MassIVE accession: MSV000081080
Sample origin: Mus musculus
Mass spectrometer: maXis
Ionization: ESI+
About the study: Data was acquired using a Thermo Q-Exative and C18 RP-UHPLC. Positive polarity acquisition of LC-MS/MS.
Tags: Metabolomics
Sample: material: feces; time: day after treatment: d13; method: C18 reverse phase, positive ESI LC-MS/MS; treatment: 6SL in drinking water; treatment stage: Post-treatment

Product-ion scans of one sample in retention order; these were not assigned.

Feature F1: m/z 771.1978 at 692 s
       m/z  Abundance
---------------------
  737.5453       0.07
  727.2020       0.09
  726.8724       0.18
  726.5432       0.52
  726.2047       0.75
  725.8736       1.00
  725.5374       0.82
  709.5120       0.06
  570.4153       0.07
  525.8820       0.09
  511.3741       0.07
  453.3200       0.06
  439.3068       0.07
  409.2953       0.06

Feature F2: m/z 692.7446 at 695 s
       m/z  Abundance
---------------------
  692.7480       1.00
  689.2620       0.22
  679.2424       0.22
  673.9596       0.17
  665.4453       0.15
  656.7200       0.16
  656.2177       0.15
  655.9744       0.16
  548.3692       0.16
  484.9994       0.17
  480.3217       0.16
  438.2923       0.15
  255.0640       0.21
   99.0879       0.16

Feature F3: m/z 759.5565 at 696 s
       m/z  Abundance
---------------------
  759.5566       1.00
  744.5417       0.06
  740.5953       0.07
  740.5427       0.19
  740.2166       0.11
  738.5386       0.05
  714.7719       0.05
  487.3489       0.06
  460.3185       0.08
  447.3154       0.05
  433.2991       0.06
  431.2996       0.09
  175.1410       0.09
   79.0600       0.05

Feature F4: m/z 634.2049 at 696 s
       m/z  Abundance
---------------------
  634.2093       1.00
  631.4619       0.09
  628.9471       0.13
  627.4523       0.10
  619.6981       0.09
  584.4084       0.15
  562.4138       0.09
  438.3090       0.13
  421.2883       0.09
  367.2365       0.10
  359.2501       0.12
  357.9099       0.10
  158.9727       0.13
  108.0916       0.10

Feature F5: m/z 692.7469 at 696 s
       m/z  Abundance
---------------------
  692.7469       1.00
  689.2397       0.08
  655.9650       0.08
  645.9520       0.09
  636.9595       0.09
  606.9223       0.11
  583.9297       0.11
  535.2399       0.08
  511.3615       0.16
  490.3424       0.14
  410.2868       0.09
  376.2455       0.09
  371.2519       0.09
  351.2243       0.09

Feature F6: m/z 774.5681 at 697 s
       m/z  Abundance
---------------------
  774.5685       1.00
  727.2059       0.03
  726.8703       0.04
  726.5334       0.05
  726.2007       0.09
  725.8643       0.12
  725.5330       0.08
  656.4826       0.02
  569.4077       0.03
  540.3890       0.02
  438.3102       0.02
  424.7946       0.02
  395.2740       0.02
  380.2666       0.02

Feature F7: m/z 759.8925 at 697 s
       m/z  Abundance
---------------------
  759.8901       1.00
  740.8896       0.03
  740.5471       0.03
  525.8757       0.03
  525.3685       0.03
  518.3961       0.03
  496.3546       0.05
  489.3458       0.04
  460.3294       0.04
  438.8057       0.04
  431.3087       0.03
  409.2847       0.04
  389.2791       0.03
  186.1325       0.03

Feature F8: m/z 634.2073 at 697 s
       m/z  Abundance
---------------------
  634.2080       1.00
  631.2074       0.14
  629.7099       0.15
  623.6880       0.17
  612.9610       0.14
  603.8160       0.18
  585.1070       0.16
  490.3361       0.14
  389.2674       0.19
  383.2717       0.14
  366.6999       0.14
  357.2369       0.16
  340.9944       0.14
  158.9709       0.18

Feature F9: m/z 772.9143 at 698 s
       m/z  Abundance
---------------------
  726.5329       0.34
  726.2033       0.60
  725.8652       1.00
  725.5300       0.88
  569.4083       0.09
  540.8849       0.15
  511.3624       0.12
  496.3551       0.08
  482.8431       0.14
  482.3370       0.09
  467.3289       0.09
  431.2993       0.08
  366.2452       0.08
   99.0836       0.08

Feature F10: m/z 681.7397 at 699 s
       m/z  Abundance
---------------------
  681.7413       1.00
  678.4763       0.15
  668.4642       0.12
  645.4423       0.11
  644.9512       0.13
  526.3799       0.13
  454.0720       0.14
  453.3201       0.12
  451.8196       0.13
  440.3044       0.19
  424.2972       0.13
  421.2866       0.13
  403.7689       0.11
  313.1265       0.11

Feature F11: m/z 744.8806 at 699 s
       m/z  Abundance
---------------------
  744.8823       1.00
  741.5353       0.05
  741.2120       0.10
  737.5400       0.06
  726.8690       0.06
  726.5385       0.07
  726.2018       0.22
  725.9890       0.06
  725.8680       0.29
  725.7720       0.07
  725.5332       0.34
  554.3966       0.06
  447.3163       0.05
  389.2727       0.07

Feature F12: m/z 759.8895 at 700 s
       m/z  Abundance
---------------------
  759.8912       1.00
  607.4295       0.02
  547.3836       0.02
  525.3677       0.02
  503.3406       0.02
  496.3532       0.02
  491.3463       0.02
  489.8368       0.02
  460.3267       0.03
  438.3080       0.04
  431.7944       0.02
  431.3000       0.03
  409.2862       0.02
  313.2168       0.02

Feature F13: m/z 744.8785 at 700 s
       m/z  Abundance
---------------------
  744.8799       1.00
  741.5537       0.06
  737.5415       0.06
  726.5303       0.05
  726.1999       0.11
  725.8687       0.26
  725.5334       0.19
  505.3578       0.05
  496.8512       0.07
  467.8355       0.08
  409.7857       0.06
  409.2869       0.09
  273.1951       0.05
  108.0893       0.05

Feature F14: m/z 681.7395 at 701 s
       m/z  Abundance
---------------------
  681.7388       1.00
  678.4900       0.06
  677.9464       0.07
  667.2277       0.08
  511.8505       0.06
  482.8333       0.11
  453.3051       0.08
  439.2903       0.08
  438.3097       0.07
  431.2983       0.13
  426.2556       0.06
  345.2252       0.06
  333.2206       0.07
  133.0962       0.06

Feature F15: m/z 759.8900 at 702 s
       m/z  Abundance
---------------------
  759.8904       1.00
  605.4292       0.02
  525.8724       0.02
  505.3531       0.02
  496.8640       0.02
  489.8481       0.02
  489.3450       0.03
  438.3082       0.03
  402.2898       0.02
  389.2641       0.02
  186.1351       0.03
  175.1399       0.02
  157.1127       0.02
  115.0775       0.02

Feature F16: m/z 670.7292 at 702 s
       m/z  Abundance
---------------------
  670.7286       1.00
  668.8300       0.07
  667.4363       0.13
  657.6944       0.07
  656.4612       0.15
  651.4587       0.09
  629.2791       0.07
  621.9398       0.09
  549.3843       0.08
  494.0105       0.07
  377.9340       0.07
  374.2483       0.08
  215.1513       0.07
  186.1347       0.10

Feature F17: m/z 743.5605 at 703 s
       m/z  Abundance
---------------------
  741.2300       0.31
  740.5353       1.00
  740.2063       0.29
  679.4972       0.27
  554.3900       0.30
  496.3551       0.49
  467.8358       0.40
  467.3368       0.33
  438.8089       0.35
  438.3062       0.53
  409.2884       0.27
  371.2599       0.31
  233.1838       0.33
  175.1445       0.36

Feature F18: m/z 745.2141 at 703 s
       m/z  Abundance
---------------------
  745.2139       1.00
  737.5437       0.02
  725.8586       0.02
  725.5273       0.02
  679.4872       0.02
  554.4024       0.02
  505.3567       0.02
  496.3528       0.03
  467.3328       0.03
  438.3117       0.02
  409.7903       0.02
  409.2845       0.04
  389.2704       0.02
  351.2427       0.02

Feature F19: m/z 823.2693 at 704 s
       m/z  Abundance
---------------------
  823.2635       1.00
  775.2242       0.19
  774.5586       0.33
  774.2342       0.10
  759.8812       0.11
  745.1962       0.19
  744.9053       0.18
  670.4735       0.14
  584.4279       0.10
  525.8697       0.12
  391.2398       0.11
  381.2458       0.12
  208.1497       0.10
  157.1090       0.12

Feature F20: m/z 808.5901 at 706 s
       m/z  Abundance
---------------------
  808.5912       1.00
  806.5332       0.05
  760.8983       0.06
  760.5497       0.14
  760.4523       0.07
  760.2255       0.25
  759.8915       0.32
  759.5594       0.14
  745.8962       0.06
  744.8818       0.08
  504.8603       0.07
  504.3442       0.08
  467.3327       0.05
  329.2104       0.04

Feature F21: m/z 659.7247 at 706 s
       m/z  Abundance
---------------------
  659.7238       1.00
  649.9705       0.20
  591.4149       0.16
  540.3834       0.27
  524.3770       0.16
  439.8156       0.15
  417.2831       0.20
  397.2711       0.17
  351.2494       0.16
  345.2321       0.15
  332.2799       0.17
  292.2013       0.18
  256.1845       0.16
  159.1062       0.15

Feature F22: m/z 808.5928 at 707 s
       m/z  Abundance
---------------------
  808.5928       1.00
  805.3829       0.04
  761.2176       0.05
  760.8885       0.06
  760.5529       0.10
  760.2228       0.17
  759.8887       0.25
  759.5571       0.12
  745.2167       0.05
  744.8807       0.10
  533.3759       0.04
  525.3779       0.04
  504.8511       0.06
  475.8250       0.04

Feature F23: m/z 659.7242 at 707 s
       m/z  Abundance
---------------------
  659.7259       1.00
  656.7170       0.06
  621.4154       0.06
  591.4051       0.06
  548.4874       0.08
  548.0361       0.06
  502.8681       0.06
  494.0226       0.07
  489.3631       0.07
  426.2927       0.06
  426.0423       0.06
  409.3282       0.06
  243.0724       0.06
   90.9843       0.07

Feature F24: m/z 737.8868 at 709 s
       m/z  Abundance
---------------------
  679.4978       0.34
  583.9247       0.38
  525.8864       0.32
  525.3782       0.38
  496.3565       0.65
  467.8355       0.46
  467.3373       0.59
  438.8140       0.41
  438.3095       1.00
  409.7917       0.31
  389.2734       0.33
  380.2621       0.34
  351.2431       0.30
  186.1343       0.48

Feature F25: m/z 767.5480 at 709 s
       m/z  Abundance
---------------------
  765.5626       0.07
  764.5927       0.08
  763.5513       0.06
  746.2172       0.13
  745.8887       0.41
  745.5510       0.94
  745.2180       1.00
  745.1458       0.10
  744.8809       0.86
  744.8060       0.07
  693.0115       0.06
  554.8911       0.06
  459.3285       0.06
   90.9808       0.06

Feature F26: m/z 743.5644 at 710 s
       m/z  Abundance
---------------------
  737.5409       0.46
  621.4507       0.49
  563.4068       0.39
  505.3609       0.51
  496.3558       0.79
  467.3328       0.62
  447.3186       0.61
  438.3115       1.00
  409.7877       0.42
  409.2883       0.64
  389.2707       0.45
  313.2150       0.49
  175.1418       0.40
  117.0986       0.41

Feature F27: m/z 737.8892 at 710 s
       m/z  Abundance
---------------------
  679.4927       0.37
  583.4210       0.37
  554.9019       0.39
  554.4011       0.38
  525.3735       0.51
  496.8578       0.66
  496.3540       0.52
  467.8366       0.81
  467.3368       0.43
  438.3130       1.00
  409.2911       0.94
  380.2662       0.58
  313.2137       0.62
  117.0960       0.46

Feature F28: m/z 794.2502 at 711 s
       m/z  Abundance
---------------------
  794.2533       1.00
  751.1992       0.09
  747.7681       0.08
  746.5565       0.22
  746.2239       0.11
  745.8839       0.43
  745.6335       0.14
  745.5474       0.63
  745.2183       0.49
  744.8754       0.31
  569.3949       0.10
  467.3286       0.12
  438.3116       0.10
  234.1829       0.08

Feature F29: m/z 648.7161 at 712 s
       m/z  Abundance
---------------------
  648.7184       1.00
  628.4933       0.14
  533.3649       0.16
  490.8558       0.16
  482.3352       0.20
  476.3419       0.17
  432.8115       0.16
  409.2835       0.21
  377.9120       0.17
  373.2527       0.23
  359.8833       0.15
  300.1393       0.14
  238.1635       0.15
   97.0695       0.16

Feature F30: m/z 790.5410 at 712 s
       m/z  Abundance
---------------------
  746.2114       0.33
  745.8809       0.33
  745.5484       0.76
  745.3359       0.08
  745.2153       1.00
  744.8776       0.61
  744.7656       0.08
  627.9453       0.08
  598.9188       0.07
  598.4312       0.07
  467.3403       0.10
  453.8189       0.07
  366.2484       0.07
  117.0966       0.07

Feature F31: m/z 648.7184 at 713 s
       m/z  Abundance
---------------------
  648.7164       1.00
  584.4286       0.13
  583.4199       0.14
  491.3591       0.14
  488.8401       0.15
  469.6744       0.13
  424.2834       0.13
  417.2903       0.21
  402.2884       0.13
  388.2623       0.15
  381.2464       0.13
  327.2502       0.17
  175.1414       0.15
  127.0475       0.13

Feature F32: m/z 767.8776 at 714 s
       m/z  Abundance
---------------------
  766.0652       0.08
  765.2391       0.12
  764.9004       0.16
  764.2256       0.12
  762.8073       0.08
  746.8759       0.10
  746.5538       0.10
  746.2144       0.30
  745.8851       0.25
  745.5468       0.65
  745.2164       1.00
  744.8774       0.61
  663.2289       0.07
  467.3292       0.07

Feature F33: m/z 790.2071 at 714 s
       m/z  Abundance
---------------------
  788.2540       0.09
  746.2164       0.13
  745.8844       0.25
  745.5474       1.00
  745.2184       0.94
  744.8795       0.82
  709.5054       0.08
  535.3590       0.07
  511.3662       0.12
  496.3676       0.09
  467.8392       0.09
  408.2874       0.09
  395.2575       0.13
  117.0940       0.07

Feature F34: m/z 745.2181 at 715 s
       m/z  Abundance
---------------------
  745.2182       1.00
  554.3968       0.01
  525.8843       0.02
  525.3800       0.02
  496.3597       0.02
  467.8368       0.01
  467.3345       0.02
  447.3157       0.02
  438.3133       0.03
  409.7897       0.01
  409.2884       0.01
  380.2698       0.02
  351.2404       0.01
  117.0986       0.02

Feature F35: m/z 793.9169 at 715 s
       m/z  Abundance
---------------------
  793.9161       1.00
  755.2656       0.03
  746.2238       0.05
  745.8827       0.14
  745.5502       0.26
  745.2177       0.31
  744.8793       0.18
  744.7596       0.04
  679.4901       0.05
  554.4116       0.04
  438.3083       0.04
  409.2794       0.04
  186.1301       0.04
  117.0954       0.04

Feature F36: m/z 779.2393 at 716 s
       m/z  Abundance
---------------------
  779.2378       1.00
  777.2894       0.07
  773.5867       0.06
  760.2184       0.09
  759.5972       0.06
  759.5534       0.09
  679.1812       0.06
  649.8137       0.06
  621.4570       0.06
  460.8184       0.08
  438.3031       0.12
  389.2827       0.08
  344.7387       0.07
  273.2059       0.06

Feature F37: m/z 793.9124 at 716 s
       m/z  Abundance
---------------------
  793.9142       1.00
  790.9131       0.03
  746.5613       0.07
  746.2195       0.09
  745.8763       0.18
  745.5414       0.36
  745.2106       0.20
  744.8765       0.19
  744.7714       0.03
  447.3091       0.04
  419.2889       0.04
  395.2703       0.06
  179.1256       0.03
  172.1138       0.04

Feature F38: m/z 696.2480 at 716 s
       m/z  Abundance
---------------------
  696.2470       1.00
  693.2603       0.35
  682.5130       0.17
  681.7601       0.24
  659.7120       0.27
  628.9346       0.17
  547.0580       0.16
  497.6868       0.17
  432.2880       0.16
  371.9134       0.16
  305.1737       0.20
  255.0718       0.19
  221.0068       0.16
  149.1511       0.17

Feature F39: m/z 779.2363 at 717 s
       m/z  Abundance
---------------------
  779.2358       1.00
  777.3433       0.07
  765.8225       0.10
  760.5547       0.09
  759.9013       0.12
  737.5319       0.09
  605.9456       0.07
  547.3696       0.11
  518.3530       0.11
  439.3275       0.07
  438.3123       0.10
  431.3017       0.08
  409.7897       0.11
  344.2399       0.11

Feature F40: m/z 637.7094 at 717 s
       m/z  Abundance
---------------------
  637.7020       1.00
  525.3585       0.10
  516.3797       0.10
  489.3356       0.11
  464.9966       0.10
  454.6512       0.11
  405.2591       0.11
  393.2197       0.11
  373.2577       0.10
  371.2619       0.11
  330.1883       0.11
  305.2918       0.10
  301.2290       0.12
  137.1096       0.10

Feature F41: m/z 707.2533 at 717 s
       m/z  Abundance
---------------------
  707.2567       1.00
  694.6364       0.21
  686.9504       0.21
  670.7229       0.19
  664.9587       0.20
  569.4100       0.23
  459.9866       0.19
  453.3212       0.22
  393.2867       0.19
  387.2661       0.32
  297.1664       0.25
  177.1197       0.20
  158.0996       0.21
  136.0826       0.21

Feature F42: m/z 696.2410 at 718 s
       m/z  Abundance
---------------------
  696.2366       1.00
  692.9946       0.10
  692.2740       0.11
  681.4630       0.14
  660.2308       0.14
  606.4293       0.10
  562.3867       0.11
  504.8480       0.10
  482.3332       0.11
  460.6519       0.11
  260.1682       0.10
  221.0100       0.13
  215.1462       0.09
  173.1037       0.09

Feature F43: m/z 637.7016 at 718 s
       m/z  Abundance
---------------------
  637.6998       1.00
  635.3715       0.12
  633.1385       0.12
  627.9120       0.12
  627.0754       0.12
  606.1601       0.14
  605.4279       0.19
  576.4041       0.12
  438.2990       0.22
  429.3016       0.16
  404.9391       0.12
  344.2318       0.13
  163.0024       0.11
  158.9745       0.12

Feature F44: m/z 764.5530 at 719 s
       m/z  Abundance
---------------------
  764.5507       1.00
  760.8963       0.06
  745.8779       0.12
  745.5372       0.16
  745.2055       0.27
  744.8687       0.39
  737.5063       0.07
  679.4961       0.05
  564.4016       0.05
  447.3082       0.05
  438.8063       0.07
  389.2636       0.06
  158.9706       0.06
  115.0803       0.05

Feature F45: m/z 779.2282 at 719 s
       m/z  Abundance
---------------------
  779.2287       1.00
  738.5245       0.03
  563.4027       0.03
  525.3687       0.03
  518.3581       0.03
  460.8273       0.04
  460.3153       0.04
  447.3037       0.03
  429.2919       0.03
  409.2784       0.03
  402.7725       0.03
  380.2614       0.03
  373.2516       0.03
  327.2336       0.04

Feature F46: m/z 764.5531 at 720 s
       m/z  Abundance
---------------------
  764.5511       1.00
  760.8826       0.05
  746.2001       0.06
  745.5345       0.10
  745.2001       0.22
  744.8651       0.22
  524.8552       0.05
  505.3422       0.05
  496.8469       0.09
  467.8324       0.06
  447.3058       0.06
  438.8071       0.05
  389.2660       0.06
  380.2562       0.06

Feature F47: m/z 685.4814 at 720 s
       m/z  Abundance
---------------------
  685.4866       1.00
  683.5590       0.18
  682.4783       0.14
  670.7194       0.23
  637.4536       0.14
  592.4052       0.13
  511.3493       0.19
  436.9708       0.16
  421.9596       0.15
  412.2109       0.14
  373.2427       0.14
  321.2113       0.14
  226.9606       0.14
  173.0978       0.14

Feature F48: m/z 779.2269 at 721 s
       m/z  Abundance
---------------------
  779.2260       1.00
  776.8129       0.03
  605.9269       0.03
  605.4177       0.04
  548.4001       0.02
  547.3811       0.02
  496.3424       0.03
  460.8206       0.03
  447.3090       0.02
  438.3041       0.03
  433.3022       0.03
  375.2536       0.04
  342.2214       0.03
  335.2242       0.03

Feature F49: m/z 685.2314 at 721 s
       m/z  Abundance
---------------------
  685.2332       1.00
  681.7251       0.10
  677.1031       0.10
  671.0952       0.12
  646.7546       0.11
  636.6978       0.11
  612.7146       0.11
  560.7095       0.10
  554.8892       0.10
  526.3506       0.13
  446.7994       0.09
  441.2823       0.11
  317.2225       0.17
  301.8725       0.09

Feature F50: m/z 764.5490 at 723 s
       m/z  Abundance
---------------------
  764.5485       1.00
  759.7595       0.03
  745.5371       0.04
  745.2061       0.03
  744.8702       0.06
  505.3528       0.03
  496.3458       0.04
  467.8264       0.03
  467.3218       0.04
  447.3056       0.03
  438.2998       0.03
  409.2772       0.03
  175.1418       0.03
  117.0965       0.03

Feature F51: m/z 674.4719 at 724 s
       m/z  Abundance
---------------------
  674.4754       1.00
  671.4681       0.24
  670.9803       0.25
  652.4426       0.28
  641.4852       0.26
  604.4246       0.22
  590.2809       0.23
  533.0375       0.24
  527.3368       0.24
  498.3531       0.24
  475.3351       0.22
  403.2540       0.25
  158.9721       0.22
  151.0949       0.25

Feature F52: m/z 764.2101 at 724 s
       m/z  Abundance
---------------------
  764.2097       1.00
  745.5300       0.04
  745.2168       0.03
  679.4750       0.04
  563.3835       0.03
  525.3524       0.04
  505.3472       0.04
  496.3437       0.08
  467.3185       0.03
  447.3038       0.04
  438.2968       0.04
  409.2771       0.04
  380.2585       0.04
  322.2099       0.03

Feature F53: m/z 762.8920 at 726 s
       m/z  Abundance
---------------------
  760.2241       0.50
  563.3901       0.42
  554.3829       0.46
  496.8433       0.48
  496.3416       0.43
  467.8176       0.53
  467.3184       0.55
  438.8040       0.63
  438.2955       1.00
  409.2781       0.66
  380.2550       0.60
  313.2056       0.52
  215.1487       0.55
  117.0951       0.67

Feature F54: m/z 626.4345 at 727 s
       m/z  Abundance
---------------------
  626.4365       1.00
  624.3929       0.54
  624.0394       0.19
  623.3935       0.37
  622.6795       0.19
  591.5094       0.16
  583.9241       0.18
  525.4335       0.18
  467.3340       0.15
  419.2681       0.22
  193.0169       0.16
  191.0197       0.17
  108.0888       0.16
   90.9842       0.17

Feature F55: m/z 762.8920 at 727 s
       m/z  Abundance
---------------------
  737.5173       0.44
  583.4104       0.45
  563.3863       0.37
  554.3963       0.52
  525.8652       0.37
  496.8478       0.55
  496.3453       0.46
  467.8190       0.41
  467.3197       1.00
  447.3047       0.45
  438.7999       0.40
  409.2776       0.77
  380.2535       0.73
   87.0478       0.40

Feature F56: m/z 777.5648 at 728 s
       m/z  Abundance
---------------------
  775.8203       0.56
  774.2123       0.56
  743.7751       0.53
  607.4303       0.62
  554.3860       0.78
  547.3800       1.00
  518.8560       0.62
  518.3621       0.54
  467.3280       0.69
  460.8038       0.63
  460.3143       0.61
  409.2795       0.55
  402.2699       0.49
  117.0933       0.53

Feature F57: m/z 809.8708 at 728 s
       m/z  Abundance
---------------------
  806.7006       0.18
  765.2129       0.60
  764.8743       0.66
  764.7659       0.16
  764.6332       0.23
  764.5460       1.00
  764.2112       0.84
  763.8718       0.18
  746.0688       0.17
  477.3061       0.16
  437.7856       0.17
  267.1793       0.18
  221.0088       0.23
  204.0777       0.16

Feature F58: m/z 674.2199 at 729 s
       m/z  Abundance
---------------------
  674.2194       1.00
  671.4545       0.07
  666.7802       0.07
  642.4332       0.08
  637.4344       0.06
  551.3622       0.08
  541.3755       0.08
  483.3211       0.08
  467.3088       0.06
  438.2956       0.08
  426.6516       0.06
  380.7633       0.07
  380.2437       0.06
  337.2332       0.06

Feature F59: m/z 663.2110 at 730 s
       m/z  Abundance
---------------------
  663.2130       1.00
  660.1977       0.14
  659.9932       0.14
  656.4664       0.16
  649.4460       0.14
  613.4207       0.14
  516.5352       0.17
  507.3459       0.19
  496.8490       0.15
  467.8255       0.15
  437.3116       0.16
  395.9395       0.17
  395.2871       0.15
  206.1447       0.14

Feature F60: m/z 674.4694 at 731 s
       m/z  Abundance
---------------------
  674.4696       1.00
  672.8595       0.08
  653.4142       0.10
  598.3954       0.10
  489.3312       0.08
  467.3220       0.09
  416.2816       0.08
  391.9506       0.11
  372.2596       0.08
  361.2241       0.09
  283.1885       0.08
  221.0149       0.10
  197.1234       0.10
   89.0732       0.08
